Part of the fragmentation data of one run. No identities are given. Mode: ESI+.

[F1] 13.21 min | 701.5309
131.1028, 5 | 179.1445, 6 | 240.1186, 5 | 313.2725, 6 | 314.2740, 6 | 341.1660, 6 | 371.2601, 6 | 573.4848, 13 | 575.5026, 23 | 576.5099, 14 | 577.5046, 7 | 683.5173, 31 | 684.5219, 14 | 697.6823, 6 | 699.4753, 5 | 699.4981, 7 | 699.5575, 6 | 701.5278, 100

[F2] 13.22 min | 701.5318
116.0689, 3 | 299.0688, 3 | 336.2175, 3 | 347.2549, 4 | 371.2638, 5 | 372.2589, 4 | 389.2719, 4 | 405.3073, 3 | 421.2201, 3 | 427.2853, 7 | 573.4899, 7 | 574.4936, 4 | 575.5034, 11 | 683.5258, 38 | 684.5219, 19 | 685.5324, 6 | 699.5873, 9 | 701.5333, 100

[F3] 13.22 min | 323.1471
111.0799, 5 | 135.1204, 5 | 149.0269, 4 | 162.1786, 5 | 165.0712, 6 | 203.0344, 5 | 235.1313, 6 | 237.1105, 5 | 241.0516, 5 | 265.1051, 9 | 281.0820, 21 | 282.0822, 7 | 285.1101, 6 | 299.0912, 9 | 321.1323, 11 | 321.1664, 6 | 321.1986, 7 | 323.1490, 100

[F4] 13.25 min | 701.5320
135.1179, 1 | 193.0798, 1 | 313.2811, 3 | 371.2561, 5 | 405.3056, 2 | 445.2913, 2 | 573.4977, 6 | 575.5072, 6 | 576.5067, 4 | 683.4644, 2 | 683.5258, 20 | 684.5294, 8 | 685.5320, 2 | 698.3648, 2 | 698.6828, 2 | 699.3784, 3 | 699.6428, 2 | 701.5340, 100

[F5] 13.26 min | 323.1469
139.0346, 5 | 147.0424, 6 | 165.0691, 5 | 171.0376, 5 | 173.9552, 5 | 207.1021, 7 | 217.0512, 9 | 223.0895, 6 | 239.0738, 8 | 243.8883, 10 | 255.0649, 7 | 265.1050, 19 | 281.0792, 20 | 282.0778, 8 | 320.1302, 6 | 321.1600, 9 | 321.2112, 8 | 323.1470, 100

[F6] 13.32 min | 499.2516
115.0797, 22 | 118.0898, 21 | 121.0671, 22 | 139.1174, 20 | 181.0796, 32 | 195.1023, 29 | 209.0796, 32 | 234.1207, 27 | 237.1104, 32 | 239.0899, 28 | 247.1445, 21 | 279.1259, 35 | 293.1729, 29 | 356.1510, 19 | 369.1881, 23 | 496.2676, 24 | 497.2799, 40 | 499.2502, 100

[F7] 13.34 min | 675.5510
107.0841, 9 | 123.0390, 6 | 205.0891, 6 | 225.0981, 5 | 262.1526, 6 | 264.2655, 19 | 278.2807, 13 | 292.2982, 5 | 298.3028, 7 | 330.1493, 5 | 347.2415, 5 | 353.1990, 5 | 419.3168, 37 | 420.3182, 11 | 659.5084, 7 | 660.6733, 9 | 673.3528, 6 | 675.5494, 100

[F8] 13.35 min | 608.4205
123.0425, 4 | 141.0117, 3 | 177.0920, 5 | 221.1147, 5 | 237.1086, 6 | 277.1295, 4 | 337.1649, 6 | 402.2861, 4 | 435.2234, 3 | 448.2232, 4 | 465.1355, 3 | 533.2535, 3 | 587.4495, 4 | 605.2744, 4 | 605.4739, 3 | 606.4854, 3 | 606.6980, 6 | 608.4206, 100

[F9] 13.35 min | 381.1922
80.9417, 8 | 123.0387, 17 | 159.0544, 12 | 163.0765, 9 | 165.0526, 9 | 168.0376, 8 | 172.0965, 9 | 195.0987, 8 | 209.0804, 9 | 233.1489, 28 | 237.1138, 12 | 254.1029, 13 | 271.0933, 12 | 271.1083, 16 | 283.0986, 8 | 313.1452, 100 | 379.1684, 46 | 379.2615, 11

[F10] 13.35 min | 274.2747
83.0835, 7 | 99.0820, 9 | 133.9705, 8 | 134.0021, 7 | 136.0429, 5 | 172.0765, 16 | 173.0892, 5 | 185.0052, 8 | 187.9280, 5 | 202.0872, 5 | 208.7695, 6 | 229.0733, 5 | 256.2628, 3 | 259.1093, 4 | 268.7076, 8 | 274.2768, 100

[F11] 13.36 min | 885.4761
123.0427, 8 | 223.0814, 6 | 235.0974, 7 | 270.9846, 16 | 323.1916, 13 | 329.0251, 7 | 478.7202, 6 | 571.2728, 6 | 598.0729, 5 | 605.2421, 18 | 606.2338, 10 | 607.2535, 19 | 608.2521, 9 | 881.6548, 6 | 881.7141, 6 | 882.8162, 10 | 883.6071, 6 | 885.4734, 100

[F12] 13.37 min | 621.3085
138.0661, 10 | 351.9564, 9 | 431.1839, 20 | 433.2467, 8 | 434.2413, 13 | 460.2207, 17 | 461.2361, 12 | 462.2439, 14 | 506.2240, 8 | 519.2250, 8 | 540.0049, 8 | 561.2985, 20 | 562.3016, 21 | 617.9535, 9 | 618.0978, 8 | 619.3665, 9 | 619.4343, 9 | 621.3124, 100

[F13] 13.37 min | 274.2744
88.0755, 17 | 91.9779, 6 | 102.0892, 9 | 106.0874, 21 | 107.9693, 8 | 170.1125, 10 | 172.0700, 3 | 202.0897, 34 | 214.0388, 12 | 216.0997, 8 | 255.1853, 4 | 255.2369, 10 | 256.1157, 9 | 257.2664, 4 | 272.0844, 13 | 274.2765, 100

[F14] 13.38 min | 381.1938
97.1022, 17 | 123.0420, 21 | 177.0906, 23 | 179.0670, 22 | 195.0994, 22 | 209.0865, 25 | 223.0550, 14 | 223.0901, 16 | 237.1139, 19 | 257.0797, 19 | 270.1347, 15 | 313.1445, 100 | 314.1477, 23 | 321.1713, 24 | 379.1387, 26 | 379.1741, 55 | 379.2100, 32 | 379.2433, 18

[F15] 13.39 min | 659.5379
123.0402, 11 | 181.0812, 8 | 253.1449, 10 | 261.2028, 10 | 284.2976, 7 | 322.2009, 9 | 331.2659, 18 | 403.1887, 10 | 465.2614, 9 | 525.3627, 9 | 613.5530, 7 | 656.5989, 12 | 657.2972, 8 | 657.3571, 19 | 657.4509, 11 | 657.5348, 9 | 657.5932, 10 | 659.5339, 100

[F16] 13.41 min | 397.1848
78.9784, 22 | 123.0413, 18 | 137.0564, 20 | 159.1193, 24 | 185.1223, 22 | 197.0882, 22 | 207.0983, 58 | 209.0795, 45 | 224.0944, 31 | 239.0849, 22 | 247.2045, 21 | 322.3209, 20 | 337.1248, 20 | 395.1681, 97 | 395.1964, 50 | 395.2274, 56 | 395.2549, 48 | 397.1900, 100

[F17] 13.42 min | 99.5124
79.0006, 18 | 83.9987, 16 | 88.0027, 6 | 97.0113, 100 | 98.0059, 78

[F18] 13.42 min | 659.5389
81.0301, 5 | 116.0806, 4 | 121.0598, 4 | 193.1260, 4 | 209.0848, 4 | 247.8296, 4 | 253.8340, 4 | 259.0912, 6 | 319.0614, 4 | 330.9605, 4 | 353.1905, 5 | 572.5448, 4 | 656.5637, 6 | 657.3049, 5 | 657.4053, 6 | 657.5288, 8 | 657.5797, 8 | 659.5349, 100

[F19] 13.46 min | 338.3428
81.0657, 16 | 83.0875, 14 | 95.0855, 23 | 111.0814, 15 | 119.0865, 14 | 121.1026, 32 | 125.0955, 22 | 137.1367, 18 | 147.1171, 14 | 164.1551, 14 | 180.0742, 20 | 183.0639, 14 | 184.1628, 20 | 195.0699, 15 | 235.0472, 16 | 255.1287, 19 | 303.3030, 18 | 338.3384, 100

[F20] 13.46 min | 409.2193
85.0277, 13 | 108.0467, 13 | 109.0989, 14 | 223.0968, 13 | 237.1117, 19 | 250.1492, 15 | 275.1637, 14 | 279.1304, 12 | 291.1556, 15 | 309.1753, 15 | 309.2050, 14 | 326.2719, 16 | 326.9518, 12 | 351.2234, 15 | 387.9765, 12 | 407.2004, 34 | 407.2377, 35 | 409.2185, 100

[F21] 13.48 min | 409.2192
123.0417, 25 | 125.0212, 8 | 149.0613, 8 | 181.0850, 9 | 203.1054, 9 | 209.0629, 14 | 209.1028, 9 | 237.1128, 15 | 261.1430, 13 | 293.1315, 13 | 293.1743, 12 | 349.1996, 14 | 375.3001, 12 | 407.1648, 28 | 407.2060, 47 | 407.2429, 36 | 407.3269, 10 | 409.2176, 100

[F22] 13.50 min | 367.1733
123.0419, 11 | 137.0557, 8 | 179.0702, 16 | 181.0930, 9 | 193.0858, 21 | 197.0809, 19 | 209.0825, 9 | 235.1220, 10 | 237.1104, 20 | 253.1071, 14 | 307.1146, 11 | 307.1447, 13 | 309.1727, 12 | 335.2604, 8 | 365.1586, 30 | 365.1997, 33 | 365.2608, 10 | 367.1761, 100

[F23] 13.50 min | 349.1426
123.0764, 28 | 125.0591, 23 | 126.0675, 25 | 137.0978, 23 | 139.0775, 38 | 151.1767, 26 | 165.0865, 23 | 182.9731, 26 | 219.0956, 26 | 235.1226, 24 | 279.1016, 26 | 289.1065, 26 | 293.1414, 32 | 330.1665, 25 | 332.2838, 41 | 347.1722, 62 | 347.2299, 45 | 347.2610, 100

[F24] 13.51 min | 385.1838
80.9480, 16 | 95.0446, 18 | 123.0420, 28 | 137.0566, 58 | 179.0671, 22 | 180.1118, 17 | 183.0679, 16 | 193.0822, 20 | 193.1235, 16 | 195.1039, 21 | 239.0811, 18 | 255.1227, 24 | 319.2947, 21 | 383.1386, 18 | 383.1714, 47 | 383.2043, 24 | 383.3307, 17 | 385.1786, 100

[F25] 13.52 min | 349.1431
111.0096, 39 | 164.0789, 26 | 179.1454, 56 | 192.0050, 32 | 208.1038, 33 | 212.0927, 34 | 222.1260, 39 | 233.1115, 28 | 235.1311, 35 | 240.9040, 25 | 278.1857, 29 | 285.1814, 26 | 287.1494, 25 | 301.2268, 30 | 331.1797, 25 | 347.1434, 32 | 347.1780, 100 | 347.2357, 89

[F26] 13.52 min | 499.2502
121.0630, 18 | 125.0482, 11 | 137.0599, 16 | 140.0376, 12 | 171.0952, 10 | 179.1020, 30 | 181.0854, 16 | 197.0781, 24 | 220.2079, 10 | 223.0786, 12 | 237.1118, 25 | 249.1571, 13 | 253.1109, 14 | 311.1523, 15 | 312.1384, 12 | 339.9709, 12 | 425.2128, 18 | 497.2702, 100

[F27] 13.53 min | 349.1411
121.0666, 9 | 123.0393, 8 | 169.0361, 8 | 179.1383, 8 | 183.0626, 7 | 193.0871, 11 | 219.1422, 9 | 261.1178, 9 | 275.2047, 8 | 277.1003, 10 | 277.1382, 10 | 278.1443, 7 | 312.1472, 9 | 347.1511, 17 | 347.1873, 25 | 347.2151, 32 | 347.2585, 8 | 349.1435, 100

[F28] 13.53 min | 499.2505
111.1179, 13 | 123.0417, 33 | 137.0592, 14 | 163.0771, 18 | 177.0892, 14 | 181.0796, 12 | 191.0662, 12 | 197.0779, 22 | 211.1368, 11 | 237.1054, 11 | 250.1689, 12 | 311.1448, 22 | 337.2057, 13 | 423.1953, 12 | 432.9714, 13 | 497.1977, 13 | 497.2617, 54 | 499.2525, 100

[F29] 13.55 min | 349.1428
77.9682, 6 | 83.0880, 8 | 85.1021, 7 | 95.0819, 6 | 123.0450, 9 | 165.0943, 7 | 179.0735, 8 | 234.1248, 6 | 263.1594, 10 | 289.1170, 6 | 305.1451, 6 | 305.1953, 6 | 309.1282, 6 | 347.1127, 6 | 347.1838, 19 | 347.2203, 14 | 347.2626, 18 | 349.1444, 100

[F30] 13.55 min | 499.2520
121.0665, 15 | 123.0425, 23 | 137.0547, 24 | 138.0610, 16 | 143.1085, 15 | 153.0530, 16 | 162.1374, 15 | 197.0799, 20 | 221.1178, 22 | 223.0980, 33 | 237.1048, 14 | 293.1711, 15 | 295.1514, 20 | 327.1427, 21 | 496.2593, 15 | 497.2344, 50 | 497.2776, 31 | 499.2568, 100

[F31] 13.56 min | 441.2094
111.1220, 17 | 137.0575, 16 | 138.0640, 20 | 159.1228, 19 | 163.0750, 16 | 169.0962, 25 | 181.0596, 17 | 181.0849, 26 | 191.1016, 18 | 211.0948, 16 | 212.1001, 16 | 237.1118, 28 | 251.0891, 17 | 281.9495, 17 | 385.1841, 16 | 439.1945, 53 | 439.2281, 78 | 441.2079, 100

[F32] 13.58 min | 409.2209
113.0587, 11 | 121.0624, 23 | 121.0918, 13 | 137.1315, 12 | 139.0711, 12 | 158.9681, 17 | 181.0861, 13 | 183.0629, 14 | 195.0970, 11 | 211.0887, 12 | 221.1150, 11 | 237.1124, 29 | 257.0517, 13 | 257.0713, 11 | 291.1577, 11 | 387.2398, 12 | 407.2231, 41 | 409.2204, 100

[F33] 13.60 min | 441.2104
97.0701, 17 | 121.0599, 31 | 123.0439, 38 | 125.0972, 16 | 137.0571, 30 | 179.1072, 14 | 193.0822, 19 | 195.1034, 20 | 209.0781, 14 | 237.1077, 22 | 251.1345, 17 | 267.1234, 14 | 278.2222, 13 | 325.1555, 15 | 381.1250, 16 | 439.2323, 100 | 439.2735, 20 | 441.2122, 83

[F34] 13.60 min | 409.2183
123.0416, 24 | 137.0576, 16 | 167.0330, 13 | 177.0918, 12 | 179.0979, 12 | 221.1161, 18 | 237.1082, 19 | 251.0950, 14 | 289.1839, 15 | 291.1557, 21 | 295.1487, 24 | 349.1780, 13 | 349.2035, 13 | 391.2576, 12 | 407.2024, 83 | 407.2531, 19 | 407.3247, 12 | 409.2172, 100

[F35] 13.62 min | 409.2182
179.0710, 20 | 183.0633, 16 | 197.0916, 15 | 198.9565, 21 | 207.0981, 19 | 223.0917, 18 | 237.1162, 28 | 238.1232, 19 | 241.0581, 16 | 261.1505, 28 | 293.1358, 21 | 330.1362, 16 | 392.3372, 17 | 407.1615, 39 | 407.2035, 76 | 407.2344, 41 | 407.3204, 31 | 409.2188, 100

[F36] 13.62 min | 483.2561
95.0854, 19 | 109.1021, 19 | 123.0798, 19 | 179.0540, 17 | 181.0831, 26 | 191.0658, 22 | 223.0991, 19 | 237.1028, 24 | 249.1138, 19 | 251.1204, 19 | 320.1918, 17 | 351.1879, 17 | 353.1578, 22 | 365.1982, 24 | 441.1162, 36 | 480.2630, 22 | 481.2375, 100 | 483.2579, 59

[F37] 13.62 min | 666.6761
181.0875, 17 | 193.0860, 28 | 240.0927, 21 | 252.2708, 19 | 293.3187, 19 | 298.3193, 29 | 311.1771, 19 | 311.3037, 37 | 312.3234, 19 | 313.3278, 16 | 463.3573, 44 | 591.4158, 16 | 648.6667, 23 | 649.6566, 19 | 663.1930, 16 | 663.4910, 23 | 664.6700, 19 | 666.6711, 100

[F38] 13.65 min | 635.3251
123.0448, 22 | 165.0875, 15 | 186.1225, 18 | 329.1532, 20 | 342.1664, 16 | 419.2203, 15 | 433.2041, 17 | 433.2502, 16 | 445.2020, 30 | 447.2140, 18 | 461.2426, 20 | 491.2176, 25 | 563.3041, 21 | 631.5668, 16 | 632.4921, 15 | 633.1534, 18 | 633.5549, 24 | 635.3203, 100

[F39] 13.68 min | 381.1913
109.0645, 10 | 111.0830, 11 | 123.0389, 38 | 208.0744, 10 | 215.0346, 11 | 221.1136, 13 | 249.1095, 14 | 257.0794, 23 | 263.1267, 17 | 313.1497, 72 | 319.1512, 11 | 321.1678, 10 | 323.1489, 12 | 333.1074, 9 | 365.2919, 10 | 379.1750, 24 | 379.2234, 28 | 381.1888, 100

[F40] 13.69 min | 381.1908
80.9488, 15 | 111.0402, 16 | 135.1165, 17 | 137.0564, 28 | 197.0701, 14 | 211.0793, 14 | 229.0534, 13 | 235.1361, 24 | 237.1091, 14 | 255.1034, 19 | 265.1084, 13 | 278.1473, 22 | 279.1568, 13 | 313.1490, 42 | 379.1716, 42 | 379.2051, 28 | 379.2672, 16 | 381.1863, 100

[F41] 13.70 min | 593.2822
111.0794, 16 | 123.0469, 10 | 124.0462, 11 | 195.1033, 11 | 239.1226, 12 | 311.3106, 12 | 340.3564, 13 | 371.2110, 10 | 431.1885, 21 | 447.2232, 14 | 505.2289, 10 | 533.2660, 10 | 590.3044, 10 | 590.4464, 10 | 591.2603, 21 | 591.4120, 10 | 591.4971, 11 | 593.2773, 100

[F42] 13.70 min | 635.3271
159.1133, 36 | 195.1008, 74 | 297.0865, 40 | 360.0834, 38 | 381.2190, 41 | 388.2034, 47 | 418.2136, 39 | 433.2448, 41 | 445.1919, 46 | 474.2339, 48 | 561.2746, 57 | 563.2960, 77 | 575.2695, 42 | 576.2688, 57 | 633.1531, 76 | 633.3389, 37 | 633.4183, 50 | 633.4738, 100

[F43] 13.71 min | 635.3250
123.0463, 10 | 140.0638, 9 | 255.1258, 11 | 409.2814, 12 | 415.2902, 9 | 447.2128, 10 | 460.2227, 23 | 461.2307, 28 | 557.4927, 12 | 561.2901, 22 | 562.2910, 12 | 632.3229, 9 | 633.1512, 15 | 633.2723, 10 | 633.3774, 9 | 633.4565, 12 | 633.5079, 12 | 635.3240, 100

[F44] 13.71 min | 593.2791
121.1003, 13 | 235.1291, 11 | 235.2116, 11 | 310.3076, 12 | 311.2981, 12 | 417.2086, 20 | 431.2003, 10 | 445.2001, 11 | 446.2056, 11 | 447.2126, 18 | 458.1111, 10 | 477.2072, 11 | 505.2277, 14 | 533.2513, 20 | 533.2924, 11 | 590.4496, 13 | 591.2839, 15 | 593.2814, 100

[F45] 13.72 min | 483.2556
95.0755, 15 | 115.9602, 14 | 123.0400, 41 | 137.0578, 16 | 163.0738, 24 | 195.0708, 17 | 253.1210, 17 | 323.1898, 29 | 351.1772, 14 | 353.1886, 17 | 365.2315, 17 | 369.1153, 15 | 371.0798, 14 | 441.1151, 15 | 480.2817, 19 | 481.2400, 36 | 481.2681, 38 | 483.2617, 100

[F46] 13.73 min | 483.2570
121.0993, 18 | 123.0410, 43 | 137.0571, 15 | 161.0952, 13 | 177.0883, 29 | 223.0619, 11 | 235.1344, 12 | 251.0863, 15 | 262.1615, 12 | 283.1153, 15 | 295.1534, 12 | 311.1270, 15 | 351.1859, 27 | 378.2272, 13 | 449.1353, 13 | 480.2105, 12 | 481.2386, 100 | 481.3469, 23

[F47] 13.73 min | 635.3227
85.1046, 11 | 123.0413, 12 | 123.1188, 11 | 174.9895, 12 | 195.1009, 17 | 297.1626, 12 | 449.2862, 13 | 461.2431, 17 | 474.1983, 12 | 507.2645, 12 | 561.2796, 15 | 591.9724, 12 | 633.1316, 25 | 633.2973, 18 | 633.4377, 20 | 633.4962, 17 | 633.5562, 13 | 635.3248, 100

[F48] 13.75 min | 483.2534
123.0420, 63 | 123.0811, 21 | 155.0175, 19 | 166.0323, 18 | 178.0127, 22 | 195.0970, 22 | 208.1384, 18 | 209.0790, 21 | 235.1282, 18 | 236.1015, 18 | 237.1123, 52 | 241.1518, 19 | 267.1224, 34 | 295.1484, 23 | 338.1977, 24 | 481.1842, 26 | 481.2432, 100 | 483.2516, 44

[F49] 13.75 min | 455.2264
85.1027, 18 | 123.0451, 24 | 179.1100, 24 | 187.0363, 21 | 195.1013, 23 | 209.0814, 23 | 223.0935, 20 | 237.1111, 24 | 251.0892, 19 | 269.1043, 19 | 291.1987, 22 | 297.0986, 19 | 323.1421, 24 | 362.8010, 20 | 407.7443, 23 | 453.2479, 39 | 453.3427, 21 | 455.2230, 100

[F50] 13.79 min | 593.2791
181.0823, 9 | 191.1071, 10 | 197.0807, 12 | 224.1293, 9 | 263.1573, 14 | 299.0666, 9 | 347.2003, 11 | 355.3762, 9 | 398.6730, 11 | 445.2030, 13 | 446.2075, 9 | 459.2644, 10 | 503.7344, 9 | 505.2227, 10 | 533.2563, 13 | 591.2968, 84 | 591.4241, 11 | 593.2729, 100

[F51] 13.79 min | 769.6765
123.0368, 21 | 164.9852, 26 | 178.9639, 15 | 179.0010, 45 | 180.0023, 17 | 180.9806, 27 | 195.9933, 22 | 197.0122, 40 | 209.0744, 17 | 215.0079, 15 | 281.0518, 17 | 425.2261, 14 | 467.2569, 17 | 489.2356, 16 | 766.7380, 19 | 767.4461, 17 | 767.5051, 21 | 769.6750, 100

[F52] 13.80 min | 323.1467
147.0833, 4 | 163.0718, 4 | 170.9712, 4 | 183.0611, 7 | 209.0970, 4 | 219.1321, 4 | 231.0745, 6 | 237.1084, 10 | 255.0601, 7 | 265.0959, 5 | 265.1401, 4 | 281.0793, 31 | 282.0860, 7 | 299.0964, 5 | 321.1356, 5 | 321.1647, 13 | 321.2025, 4 | 323.1443, 100

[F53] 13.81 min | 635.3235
113.0578, 14 | 237.1429, 10 | 279.1247, 11 | 280.2133, 10 | 320.2239, 10 | 409.1990, 10 | 432.2247, 10 | 447.2224, 14 | 461.2253, 20 | 533.2604, 16 | 547.2684, 12 | 561.2870, 23 | 562.2914, 11 | 632.9391, 10 | 633.1440, 37 | 633.2592, 17 | 633.3221, 21 | 635.3241, 100

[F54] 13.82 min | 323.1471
90.9744, 4 | 153.0508, 4 | 175.0374, 4 | 191.1100, 4 | 193.0832, 4 | 209.0058, 4 | 223.1088, 5 | 235.1387, 6 | 251.1287, 7 | 265.1048, 7 | 266.1034, 5 | 281.0826, 44 | 299.0830, 5 | 306.2903, 4 | 321.1292, 11 | 321.1694, 11 | 321.2009, 11 | 323.1464, 100

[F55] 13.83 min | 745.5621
137.0594, 15 | 149.0004, 8 | 165.1010, 8 | 205.0822, 9 | 251.1272, 10 | 255.1076, 8 | 267.1229, 10 | 279.1136, 7 | 313.1065, 8 | 441.2061, 7 | 465.2368, 11 | 659.4488, 12 | 660.4548, 12 | 743.3240, 19 | 743.3787, 19 | 743.4510, 32 | 743.6602, 11 | 745.5621, 100

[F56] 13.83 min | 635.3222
123.0420, 26 | 181.0887, 17 | 201.1613, 18 | 235.1377, 17 | 251.1233, 26 | 253.1893, 20 | 277.1430, 17 | 285.1328, 18 | 290.3338, 19 | 433.2214, 20 | 447.2167, 43 | 460.2268, 31 | 541.4473, 18 | 604.5764, 19 | 633.1572, 34 | 633.3116, 18 | 633.4479, 24 | 635.3297, 100

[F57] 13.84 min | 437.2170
83.0083, 19 | 115.0718, 18 | 123.0434, 100 | 131.0512, 20 | 137.0602, 17 | 149.0657, 30 | 195.0992, 23 | 216.9114, 17 | 219.0956, 27 | 251.0923, 20 | 253.1414, 28 | 319.1925, 18 | 355.1368, 17 | 376.2656, 19 | 377.2366, 17 | 435.1667, 39 | 435.2076, 46 | 435.2449, 18

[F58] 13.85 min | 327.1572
123.0410, 12 | 183.0743, 12 | 197.0781, 13 | 203.0379, 18 | 217.0479, 13 | 239.0695, 37 | 240.0761, 11 | 241.0507, 18 | 241.0850, 16 | 253.0855, 12 | 255.0646, 17 | 259.0937, 17 | 271.0995, 43 | 285.1116, 25 | 297.1082, 25 | 325.1576, 17 | 325.1961, 11 | 327.1620, 100

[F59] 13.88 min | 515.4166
88.9982, 21 | 123.0419, 25 | 123.1146, 20 | 137.0579, 46 | 143.0179, 100 | 184.0671, 23 | 197.0792, 49 | 259.0833, 19 | 267.1236, 21 | 283.2692, 26 | 329.1755, 25 | 363.7896, 20 | 430.2776, 22 | 512.2458, 48 | 512.5160, 28 | 513.2338, 61 | 513.2736, 55 | 513.5208, 33

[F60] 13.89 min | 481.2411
123.0410, 18 | 130.0862, 20 | 141.0907, 18 | 165.0514, 26 | 177.0893, 35 | 191.0695, 21 | 191.1062, 29 | 216.9008, 21 | 223.0663, 21 | 235.1600, 20 | 237.0981, 25 | 309.1670, 22 | 310.1653, 23 | 353.2122, 18 | 479.1885, 21 | 479.2488, 91 | 479.3453, 30 | 481.2419, 100

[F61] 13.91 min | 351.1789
123.0415, 12 | 125.0245, 12 | 179.0683, 16 | 179.1060, 11 | 181.0816, 10 | 193.0899, 15 | 221.1209, 13 | 223.0948, 11 | 237.1041, 17 | 277.1130, 14 | 291.1543, 9 | 291.2012, 11 | 293.1040, 11 | 293.1362, 12 | 349.1436, 78 | 349.1914, 62 | 349.2769, 19 | 351.1830, 100

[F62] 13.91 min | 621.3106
209.0808, 9 | 238.1025, 6 | 296.1587, 11 | 333.2011, 10 | 399.2292, 6 | 400.1774, 6 | 433.2387, 7 | 446.2134, 12 | 447.2242, 9 | 460.2169, 8 | 462.2342, 7 | 561.2836, 13 | 562.2845, 7 | 618.2299, 6 | 619.2912, 10 | 619.3376, 6 | 619.4432, 8 | 621.3129, 100

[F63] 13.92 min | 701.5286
81.0727, 11 | 95.0841, 10 | 223.0946, 13 | 255.1186, 10 | 262.2249, 10 | 264.2694, 12 | 292.3047, 9 | 301.0581, 9 | 343.1700, 9 | 573.4847, 36 | 574.4924, 33 | 575.4996, 33 | 579.9785, 9 | 639.4871, 9 | 664.0809, 10 | 699.3251, 17 | 699.5659, 15 | 701.5374, 100

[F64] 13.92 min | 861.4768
217.0893, 15 | 251.1222, 12 | 270.9899, 18 | 291.1609, 15 | 316.2918, 11 | 329.0283, 12 | 373.8050, 11 | 395.2030, 12 | 473.1684, 12 | 583.2563, 12 | 605.2460, 27 | 606.2517, 27 | 615.5865, 12 | 799.7060, 12 | 820.5861, 15 | 852.5594, 13 | 859.1874, 16 | 861.4776, 100

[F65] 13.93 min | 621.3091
104.1076, 7 | 191.0033, 6 | 222.1297, 6 | 239.1319, 8 | 351.1738, 6 | 363.3012, 6 | 389.1845, 11 | 415.9881, 6 | 460.2293, 6 | 461.2329, 9 | 515.3204, 6 | 561.2823, 14 | 562.3062, 8 | 578.6032, 6 | 593.2777, 8 | 619.2972, 9 | 619.4471, 12 | 621.3157, 100

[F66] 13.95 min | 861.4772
123.0395, 7 | 223.1397, 5 | 228.9734, 4 | 237.1080, 4 | 270.9867, 9 | 329.0290, 9 | 442.1776, 4 | 583.2571, 12 | 584.2597, 7 | 605.2375, 4 | 606.2415, 10 | 607.2418, 9 | 815.4549, 4 | 857.5902, 5 | 859.2111, 4 | 859.4409, 13 | 859.6935, 6 | 861.4772, 100

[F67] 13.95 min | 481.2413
121.0641, 20 | 123.0419, 44 | 137.0582, 14 | 163.0668, 12 | 164.0798, 21 | 193.0892, 14 | 205.0877, 12 | 237.1153, 17 | 281.1288, 17 | 293.1392, 18 | 420.2072, 13 | 421.2172, 12 | 441.1307, 17 | 479.1243, 15 | 479.2189, 47 | 479.3010, 18 | 479.3785, 17 | 481.2358, 100

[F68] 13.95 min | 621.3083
113.0875, 9 | 151.1083, 8 | 193.0785, 8 | 311.1362, 8 | 324.1553, 8 | 335.9691, 8 | 353.1657, 13 | 387.0691, 8 | 430.9215, 8 | 433.2422, 14 | 447.2238, 8 | 460.2353, 11 | 461.2244, 22 | 540.0046, 11 | 561.2938, 19 | 619.3776, 15 | 619.4350, 22 | 621.3079, 100

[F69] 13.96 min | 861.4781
195.0951, 3 | 197.0819, 3 | 253.0734, 2 | 270.9881, 8 | 286.9891, 4 | 311.1452, 2 | 323.1979, 4 | 329.0281, 7 | 460.3253, 3 | 581.2532, 3 | 583.2515, 20 | 605.2350, 12 | 606.2337, 5 | 843.8506, 2 | 858.1522, 3 | 859.2112, 4 | 859.6881, 3 | 861.4749, 100

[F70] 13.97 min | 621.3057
197.0856, 5 | 249.1104, 6 | 282.3188, 5 | 307.1553, 7 | 323.1537, 6 | 413.9796, 7 | 433.2346, 8 | 446.2135, 9 | 460.2259, 11 | 461.2328, 11 | 533.2949, 7 | 561.2874, 14 | 562.2896, 12 | 618.4704, 9 | 619.2928, 11 | 619.3373, 9 | 619.4490, 8 | 621.3062, 100

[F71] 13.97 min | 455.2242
121.0619, 52 | 121.0962, 22 | 123.0413, 100 | 132.1043, 21 | 137.0574, 46 | 179.0688, 26 | 197.0775, 25 | 209.0734, 27 | 237.1205, 38 | 267.1214, 31 | 267.1539, 29 | 270.3155, 47 | 293.1672, 31 | 349.2298, 25 | 436.4114, 39 | 453.2136, 43 | 453.2500, 39 | 453.2852, 30

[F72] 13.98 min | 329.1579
125.0200, 9 | 181.0918, 10 | 213.0521, 10 | 217.0529, 13 | 229.0479, 8 | 239.0738, 13 | 241.0481, 7 | 244.0672, 8 | 255.0628, 10 | 255.1232, 17 | 259.0742, 11 | 267.1062, 11 | 271.0984, 12 | 271.1281, 13 | 285.1084, 13 | 297.1151, 13 | 327.1595, 100 | 329.1568, 62

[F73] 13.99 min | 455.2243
123.0415, 39 | 137.0586, 30 | 165.0531, 13 | 181.0825, 33 | 191.0703, 18 | 195.1055, 15 | 203.1003, 13 | 223.0977, 26 | 257.0405, 13 | 270.3219, 22 | 295.1462, 25 | 381.8011, 14 | 412.1045, 19 | 453.1693, 19 | 453.2103, 35 | 453.2496, 20 | 453.3524, 17 | 455.2215, 100

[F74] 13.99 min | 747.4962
123.0409, 22 | 148.9979, 84 | 237.1109, 20 | 256.1268, 17 | 261.2574, 16 | 313.2874, 16 | 363.2321, 16 | 599.5025, 23 | 700.6448, 17 | 726.5478, 17 | 743.4416, 18 | 744.4805, 49 | 744.5556, 17 | 745.3907, 45 | 745.4725, 91 | 745.5557, 18 | 745.6031, 25 | 747.5016, 100

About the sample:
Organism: Citrus sinensis
MS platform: maXis 4G
Preparation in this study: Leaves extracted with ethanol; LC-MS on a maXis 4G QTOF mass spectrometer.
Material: leaf
Extract: ethanol
Method: maXis 4G LC-MS
Dataset: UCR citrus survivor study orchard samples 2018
